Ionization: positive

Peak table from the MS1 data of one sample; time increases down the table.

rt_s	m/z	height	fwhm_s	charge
925	658.578	2.7e1	13	-
925	453.757	2.7e1	9	-
925	671.562	1.4e1	9	-
926	536.483	6.7e1	20	-
926	576.508	5.6e1	3	1
926	602.532	3.7e1	11	-
926	734.399	3.3e1	5	-
926	639.605	1.9e1	4	-
926	383.259	5.1e1	8	-
926	827.427	2.7e1	4	-
926	523.467	2.6e1	4	-
927	566.517	6.5e1	6	-
927	609.560	3.1e1	3	-
927	284.899	3.0e1	3	-
927	158.965	2.5e1	12	-
927	642.547	2.4e1	5	1
927	672.587	2.1e1	2	-
927	521.448	1.9e1	5	-
927	661.611	1.9e1	3	-
927	568.535	5.1e1	8	-
927	145.958	4.5e1	12	-
927	526.497	4.3e1	19	-
927	551.496	2.9e1	6	-
927	572.481	2.7e1	7	-
927	544.453	2.5e1	11	-
927	612.498	2.2e1	3	-
927	631.550	2.1e1	5	-
927	494.808	1.5e1	4	-
928	592.543	6.8e1	10	-
928	578.522	6.6e1	7	-
928	243.878	6.2e1	5	-
928	662.607	5.1e1	6	-
928	563.500	4.1e1	18	-
928	508.451	3.5e1	8	-
928	586.503	3.4e1	7	-
928	520.452	3.1e1	6	-
928	678.633	3.0e1	9	-
928	535.471	2.4e1	5	-
928	649.595	2.3e1	5	-
928	687.601	1.7e1	5	-
